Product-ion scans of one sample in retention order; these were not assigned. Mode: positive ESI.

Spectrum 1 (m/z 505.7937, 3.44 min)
133.086; 100%
177.110; 73%
89.060; 50%
221.138; 21%
134.091; 16%
232.127; 14%
107.072; 14%
117.092; 12%
178.116; 11%
90.063; 10%
265.161; 10%
375.202; 10%
166.091; 8%
87.042; 8%
131.073; 8%
188.101; 7%
397.249; 7%
210.115; 7%
199.094; 7%
239.145; 6%
212.137; 6%
353.221; 6%
287.684; 6%
266.175; 6%
505.796; 6%
217.102; 5%
332.177; 5%
467.281; 5%
494.791; 5%
175.103; 5%
254.141; 5%

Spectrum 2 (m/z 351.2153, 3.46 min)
351.215; 100%
348.878; 11%
349.188; 11%
100.042; 10%
89.063; 10%
277.142; 10%
101.074; 10%
265.094; 9%
271.125; 9%
271.175; 9%
204.011; 8%
233.113; 8%
333.202; 8%
263.045; 8%
316.190; 8%
184.176; 8%
332.988; 8%
237.155; 7%
343.115; 7%
211.041; 7%
117.014; 7%
263.163; 7%
174.019; 7%
332.880; 6%
349.267; 6%
260.198; 5%
344.889; 5%
167.115; 5%
305.197; 5%
339.403; 5%
215.025; 5%
133.089; 5%
342.000; 5%
335.231; 3%

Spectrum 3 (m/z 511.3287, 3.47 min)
133.087; 100%
177.113; 62%
507.507; 44%
508.000; 39%
89.060; 30%
423.187; 27%
371.156; 26%
443.692; 25%
437.259; 25%
189.059; 24%
424.180; 24%
452.970; 23%
373.094; 23%
181.061; 22%
505.297; 22%
509.297; 22%
302.179; 20%
500.479; 20%
509.256; 20%
505.785; 20%
285.175; 19%
407.233; 19%
342.921; 19%
502.815; 19%
353.159; 18%
190.067; 18%
249.142; 18%
255.104; 18%
307.088; 18%
511.330; 18%
283.168; 18%
254.969; 17%
492.820; 17%

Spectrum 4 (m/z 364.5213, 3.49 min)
89.059; 100%
196.080; 53%
174.078; 51%
177.114; 45%
188.102; 43%
199.768; 42%
255.088; 41%
262.140; 41%
233.078; 39%
129.059; 39%
115.074; 38%
189.041; 37%
284.144; 37%
226.031; 36%
277.096; 35%
347.177; 34%
302.050; 33%
307.269; 33%
163.029; 32%
203.110; 32%
251.077; 32%
342.859; 32%
302.975; 31%
133.096; 31%
322.124; 30%
362.256; 30%
177.058; 29%

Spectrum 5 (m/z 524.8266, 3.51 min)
523.306; 100%
133.086; 57%
177.110; 49%
498.488; 32%
524.831; 32%
502.671; 31%
393.219; 30%
403.367; 24%
223.096; 24%
89.057; 22%
155.102; 22%
386.169; 22%
451.497; 21%
191.143; 21%
304.884; 21%
492.270; 20%
431.118; 20%
433.102; 19%
263.143; 19%
279.965; 19%
477.282; 19%
207.047; 17%
472.500; 17%
484.286; 17%
510.161; 17%
251.073; 16%
423.203; 15%
134.090; 15%
421.138; 15%
327.196; 15%
233.050; 15%
300.193; 15%
303.078; 14%
314.907; 14%
469.215; 14%
177.061; 14%

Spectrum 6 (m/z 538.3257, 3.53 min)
133.086; 100%
89.060; 62%
177.112; 51%
221.136; 13%
283.171; 12%
155.103; 10%
186.119; 6%
265.162; 6%
507.497; 6%
130.056; 5%
470.246; 5%
181.039; 5%
111.076; 5%
219.124; 5%
316.012; 4%
124.086; 4%
133.124; 4%
163.079; 4%
178.115; 4%
295.133; 4%
243.151; 4%
117.087; 4%
107.085; 4%
239.157; 4%
398.896; 4%
439.190; 4%
87.046; 4%
527.509; 4%
395.222; 4%
402.108; 4%
441.262; 4%
131.082; 3%
491.247; 3%
151.037; 3%
124.998; 3%
517.303; 3%

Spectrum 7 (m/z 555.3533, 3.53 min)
133.085; 100%
177.113; 75%
89.059; 50%
549.309; 33%
555.360; 24%
547.842; 24%
546.841; 22%
117.089; 21%
511.027; 16%
221.140; 15%
549.817; 14%
548.355; 13%
265.164; 12%
435.215; 12%
178.062; 12%
327.198; 12%
188.100; 11%
232.123; 11%
252.159; 11%
515.087; 11%
355.115; 11%
111.070; 10%
283.178; 10%
89.092; 10%
261.031; 10%
538.818; 10%
131.071; 10%
151.099; 10%
266.162; 10%
144.076; 10%
419.234; 9%
502.231; 9%
252.055; 9%
277.096; 9%
521.366; 9%
193.091; 9%

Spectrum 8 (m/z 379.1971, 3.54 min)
133.087; 100%
89.060; 98%
177.113; 86%
379.200; 83%
327.198; 36%
283.173; 30%
371.225; 29%
239.152; 18%
225.077; 16%
124.079; 15%
349.179; 15%
350.189; 15%
80.054; 14%
157.084; 14%
133.141; 14%
155.094; 14%
243.155; 14%
247.081; 14%
198.000; 13%
367.901; 13%
205.092; 13%
377.237; 13%
196.081; 13%
276.935; 13%
284.179; 12%
330.874; 12%
111.073; 12%
240.107; 12%
297.039; 12%
331.213; 12%

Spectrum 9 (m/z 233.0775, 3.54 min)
233.079; 100%
170.968; 7%
215.175; 7%
205.023; 5%
216.936; 5%
135.076; 5%

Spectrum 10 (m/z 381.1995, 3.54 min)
133.086; 100%
177.111; 56%
89.060; 48%
283.175; 18%
146.094; 14%
221.141; 13%
379.197; 12%
265.171; 10%
371.225; 9%
134.091; 9%
239.145; 7%
131.069; 7%
210.113; 7%
135.093; 7%
364.827; 6%
290.938; 6%
102.066; 6%
259.120; 6%
89.078; 6%
330.882; 6%
357.787; 6%
295.088; 6%
309.186; 6%
323.015; 6%
213.159; 6%
365.203; 6%
359.105; 6%
319.837; 6%
129.036; 5%
188.106; 5%
193.103; 5%
263.162; 5%
286.829; 5%

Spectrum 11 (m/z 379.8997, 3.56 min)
133.086; 100%
177.116; 33%
89.060; 30%
166.088; 23%
265.159; 18%
239.149; 17%
283.171; 15%
145.065; 15%
102.068; 13%
350.397; 13%
124.078; 12%
87.048; 12%
284.148; 12%
284.174; 11%
297.043; 11%
356.196; 10%
362.165; 10%
371.228; 9%
348.149; 8%
223.057; 8%
319.181; 8%
378.156; 8%
201.116; 8%
238.084; 7%
345.202; 7%
356.039; 7%
327.190; 7%
331.212; 7%
158.075; 7%
221.136; 7%
343.199; 7%
157.132; 7%
187.237; 7%
330.226; 6%
363.203; 6%
348.251; 6%

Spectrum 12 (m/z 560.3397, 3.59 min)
133.085; 100%
117.087; 37%
177.115; 34%
267.026; 28%
556.308; 26%
546.268; 24%
484.893; 23%
364.774; 23%
89.083; 22%
540.341; 22%
557.309; 22%
332.392; 21%
527.238; 21%
266.048; 20%
312.025; 20%
557.832; 20%
229.906; 20%
471.275; 19%
422.154; 18%
245.121; 18%
453.073; 18%
505.181; 17%
143.083; 17%
424.137; 17%
280.165; 16%
291.027; 16%
386.950; 16%
340.030; 16%
396.208; 16%
491.757; 16%
260.149; 15%
247.932; 15%
334.137; 15%
418.869; 15%
227.078; 15%
523.262; 15%

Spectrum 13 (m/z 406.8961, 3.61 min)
133.086; 100%
177.111; 48%
89.059; 33%
221.136; 21%
283.175; 14%
239.149; 11%
134.091; 10%
102.066; 9%
199.130; 9%
327.203; 9%
265.164; 8%
117.092; 6%
175.093; 5%
87.044; 5%
168.105; 5%
397.244; 4%
178.116; 4%
222.147; 4%
243.152; 4%
111.074; 4%
263.143; 3%
90.060; 3%
198.936; 3%
155.101; 3%
205.089; 3%
186.117; 3%
292.131; 3%
395.899; 2%
249.083; 2%
159.102; 2%
309.185; 2%
359.077; 2%

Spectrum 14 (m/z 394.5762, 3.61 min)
89.060; 100%
133.082; 75%
146.094; 63%
283.182; 63%
177.113; 53%
322.160; 49%
87.042; 48%
124.084; 35%
265.178; 35%
141.098; 32%
221.146; 32%
286.037; 32%
375.259; 31%
296.192; 30%
170.035; 30%
328.206; 29%
168.074; 28%
292.190; 28%
335.219; 28%
93.066; 27%
125.096; 27%
222.089; 25%
211.125; 25%
179.129; 24%
327.199; 23%
364.101; 23%
337.157; 23%
167.109; 22%
339.836; 21%
339.103; 21%
288.882; 21%
254.145; 20%
331.187; 20%
269.032; 20%
115.104; 19%
196.081; 17%

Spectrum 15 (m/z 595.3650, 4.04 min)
595.363; 100%
593.312; 15%
167.074; 12%
233.072; 11%
181.046; 11%
564.319; 9%
391.213; 9%
134.096; 8%
581.307; 8%
349.193; 8%
130.069; 6%
183.063; 6%
234.068; 6%
309.111; 6%
303.913; 6%
481.253; 6%
551.772; 6%
581.536; 6%
544.207; 5%
130.100; 5%
177.108; 5%
225.105; 5%
235.164; 5%
458.966; 5%
574.296; 5%
103.077; 5%
551.206; 5%
133.089; 5%
487.333; 5%
263.085; 5%
427.059; 5%
593.425; 4%
255.033; 4%
348.133; 4%
563.100; 4%
538.588; 4%

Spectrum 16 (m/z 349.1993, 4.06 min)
349.197; 100%
347.182; 17%
347.223; 15%
263.135; 12%
274.917; 10%
331.167; 10%
251.145; 9%
331.216; 9%
192.088; 9%
284.061; 8%
339.391; 8%
133.083; 8%
303.088; 7%
233.110; 7%
309.170; 7%
331.117; 7%
235.128; 6%
320.111; 6%
208.967; 6%
210.154; 6%
291.897; 6%
343.288; 5%
194.133; 4%
325.027; 4%
328.236; 3%

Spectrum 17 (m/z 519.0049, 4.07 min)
507.498; 100%
177.113; 69%
498.487; 68%
395.472; 46%
517.266; 34%
516.504; 31%
372.213; 30%
133.088; 30%
163.075; 29%
517.220; 28%
195.108; 26%
213.044; 26%
318.863; 25%
109.009; 24%
517.331; 24%
480.530; 23%
486.128; 23%
309.164; 23%
503.329; 22%
192.220; 22%
451.482; 22%
227.122; 21%
261.107; 21%
399.249; 21%
419.289; 21%
512.004; 21%
430.292; 20%
175.982; 20%
221.141; 20%
276.879; 20%
145.135; 19%
195.071; 19%
259.107; 19%
517.374; 19%
167.067; 18%
188.046; 18%

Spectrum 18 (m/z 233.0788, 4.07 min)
233.080; 100%
163.067; 16%
209.021; 15%
169.126; 14%
198.933; 13%

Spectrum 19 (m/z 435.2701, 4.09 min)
435.271; 100%
266.063; 13%
417.259; 12%
267.132; 11%
433.276; 11%
433.235; 10%
309.197; 9%
191.066; 9%
310.016; 8%
406.708; 8%
230.018; 8%
314.093; 7%
368.864; 7%
287.076; 7%
280.169; 7%
278.130; 7%
307.189; 7%
319.148; 7%
347.218; 6%
311.131; 6%
433.704; 6%
432.700; 6%
279.172; 6%
221.141; 6%
273.056; 6%
320.159; 6%
180.050; 6%
419.279; 6%
377.199; 5%
407.238; 5%
215.074; 5%
335.192; 5%
215.145; 5%
332.967; 5%
374.205; 5%
370.197; 4%

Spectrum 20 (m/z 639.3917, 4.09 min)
639.398; 100%
443.248; 10%
546.360; 10%
417.143; 10%
123.123; 10%
583.980; 10%
315.081; 9%
336.110; 9%
347.222; 9%
620.086; 9%
637.329; 9%
405.231; 9%
637.380; 9%
169.087; 8%
207.065; 8%
238.131; 8%
627.247; 8%
173.107; 8%
163.077; 8%
621.405; 8%
635.881; 8%
358.171; 8%
183.139; 8%
381.100; 8%
234.134; 8%
439.052; 7%
440.258; 7%
547.596; 7%
301.187; 7%
551.131; 7%
489.172; 7%
211.126; 7%
368.070; 7%
613.725; 7%
636.440; 6%
195.058; 6%

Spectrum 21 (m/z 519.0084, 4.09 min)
507.495; 100%
395.477; 47%
177.112; 34%
261.106; 29%
507.994; 24%
509.986; 22%
239.157; 21%
101.067; 20%
182.056; 19%
498.497; 19%
393.376; 17%
503.265; 17%
193.084; 16%
385.979; 16%
467.036; 16%
440.194; 16%
387.118; 15%
147.098; 15%
442.480; 15%
459.231; 15%
479.803; 15%
99.050; 15%
198.947; 15%
370.895; 15%
89.063; 15%
516.759; 15%
378.078; 14%
498.983; 14%
400.950; 14%
479.260; 14%
107.050; 13%
417.211; 13%
508.508; 13%
265.139; 13%
327.111; 13%
117.096; 12%

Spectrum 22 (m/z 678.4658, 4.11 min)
678.462; 100%
117.091; 15%
103.075; 11%
219.118; 10%
648.850; 8%
199.122; 8%
102.068; 7%
235.075; 7%
210.100; 6%
325.117; 6%
409.068; 6%
675.418; 6%
336.182; 6%
167.082; 6%
247.124; 6%
573.035; 6%
599.294; 5%
305.109; 5%
181.092; 5%
299.157; 5%
437.207; 5%
585.736; 5%
487.906; 5%
657.395; 5%
351.186; 5%
99.041; 5%
300.112; 5%
459.251; 5%
503.665; 5%
286.131; 5%
337.226; 5%
273.097; 5%
558.313; 5%
621.545; 5%
329.104; 5%
309.173; 5%

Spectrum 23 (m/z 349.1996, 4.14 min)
349.198; 100%
259.117; 24%
305.135; 23%
347.172; 23%
296.270; 21%
297.203; 21%
171.128; 21%
287.152; 21%
101.060; 18%
323.389; 18%
161.121; 17%
295.159; 17%
195.120; 16%
109.103; 16%
265.146; 16%
200.868; 15%
332.221; 15%
278.220; 14%
347.111; 14%
207.095; 13%
211.064; 13%
173.113; 13%
213.150; 13%
297.240; 13%
347.304; 13%
341.130; 12%
260.156; 11%
205.145; 11%
295.233; 10%
217.065; 10%
302.196; 10%
277.099; 7%
252.119; 5%
83.047; 4%
210.250; 4%

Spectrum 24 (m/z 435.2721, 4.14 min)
435.274; 100%
433.247; 23%
279.071; 14%
152.115; 9%
133.103; 9%
335.184; 9%
133.086; 8%
208.072; 8%
367.230; 8%
292.125; 8%
228.132; 7%
265.173; 7%
196.918; 6%
417.266; 6%
260.135; 6%
385.059; 6%
207.058; 6%
185.113; 6%
233.112; 6%
274.157; 6%
181.048; 6%
249.101; 6%
416.139; 6%
331.168; 6%
415.285; 6%
197.080; 6%
266.177; 6%
261.108; 6%
361.160; 6%
355.239; 5%
333.130; 5%
294.143; 5%
165.059; 5%
373.176; 5%
259.174; 5%
421.226; 5%

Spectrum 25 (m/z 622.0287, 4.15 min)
622.029; 100%
133.087; 14%
540.005; 8%
177.112; 7%
89.061; 6%
331.948; 5%
620.331; 5%
620.202; 5%
333.948; 5%
291.936; 4%
274.933; 4%
495.851; 4%
178.059; 4%
619.328; 3%
393.978; 3%
383.847; 3%
616.344; 3%
271.990; 3%
297.251; 3%
311.938; 3%
495.022; 3%
305.147; 3%
486.148; 3%
369.198; 3%
254.143; 3%
387.217; 3%
227.033; 3%
95.049; 3%
175.094; 3%
415.133; 3%
215.140; 3%
239.131; 3%
277.120; 3%
397.261; 3%
398.860; 3%
223.935; 3%

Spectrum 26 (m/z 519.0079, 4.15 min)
507.496; 100%
517.306; 57%
517.280; 56%
103.078; 34%
498.500; 33%
229.918; 30%
133.082; 29%
505.279; 29%
377.464; 26%
239.157; 26%
146.098; 25%
327.012; 23%
391.212; 23%
229.072; 22%
321.979; 22%
297.187; 21%
247.012; 20%
248.082; 20%
210.925; 20%
247.139; 19%
85.039; 19%
333.859; 19%
498.973; 19%
309.112; 18%
178.122; 18%
507.994; 18%
413.125; 18%
508.500; 18%
519.007; 17%
239.131; 17%
241.084; 17%
318.002; 17%
395.488; 16%
414.468; 16%
230.931; 16%
210.985; 16%

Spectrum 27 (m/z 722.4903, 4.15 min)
133.086; 100%
103.071; 93%
626.195; 82%
416.501; 72%
720.829; 72%
191.102; 69%
281.147; 67%
462.134; 66%
623.807; 63%
233.186; 61%
370.156; 61%
283.686; 61%
439.287; 61%
455.110; 60%
674.529; 60%
539.994; 58%
329.179; 56%
263.130; 55%
574.827; 55%
374.802; 55%
479.222; 55%
167.066; 54%
359.123; 52%
207.080; 52%
415.204; 52%
716.252; 52%
381.184; 51%
386.725; 50%
433.157; 50%
152.066; 49%
253.070; 49%
544.740; 49%
720.768; 49%
397.197; 48%
473.065; 48%
560.237; 48%

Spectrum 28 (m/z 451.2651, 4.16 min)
451.266; 100%
449.251; 62%
433.177; 21%
309.164; 21%
335.189; 15%
133.096; 11%
249.146; 11%
291.158; 11%
109.103; 10%
156.072; 10%
225.072; 10%
284.955; 10%
190.073; 10%
207.102; 9%
435.922; 9%
147.096; 9%
441.353; 9%
202.131; 8%
160.992; 8%
263.054; 8%
285.176; 8%
119.083; 8%
269.104; 8%
309.199; 8%
295.202; 7%
179.001; 7%
254.051; 7%
251.126; 7%
314.124; 7%
391.221; 7%
97.063; 7%
164.076; 7%
217.014; 7%
403.233; 7%
448.748; 6%
307.157; 6%

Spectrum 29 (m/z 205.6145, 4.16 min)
194.108; 100%
203.117; 55%
163.108; 30%
131.073; 29%
158.084; 29%
195.107; 25%
184.124; 23%
167.094; 21%
151.077; 20%
162.142; 20%
89.041; 20%
145.095; 18%
161.092; 17%
175.041; 17%
109.095; 17%
170.953; 16%
148.081; 16%
99.078; 14%
188.965; 14%
199.060; 13%
159.046; 11%
179.039; 11%
157.184; 8%
157.013; 7%
195.166; 3%

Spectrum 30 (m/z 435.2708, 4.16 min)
435.276; 100%
433.268; 45%
418.276; 17%
368.880; 9%
350.726; 9%
375.209; 8%
210.103; 8%
401.074; 7%
392.224; 7%
433.179; 7%
253.090; 7%
416.232; 7%
433.472; 7%
293.163; 7%
433.442; 7%
257.073; 6%
329.190; 6%
429.355; 6%
409.195; 6%
173.091; 5%
101.060; 5%
387.199; 5%
275.086; 5%
246.109; 5%
391.251; 4%
205.016; 4%
352.188; 4%
362.186; 4%
417.231; 4%
343.211; 4%
177.113; 4%
313.201; 4%
167.112; 4%
417.268; 4%
291.155; 4%
320.091; 3%

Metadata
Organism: Homo sapiens
Instrument: maXis
Material: facial skin swab
Method: C18 reverse phase, ESI positive, maXis
Clinical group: healthy
Extract: ethanol-water 1:1
Dataset: Shiseido skin samples
MassIVE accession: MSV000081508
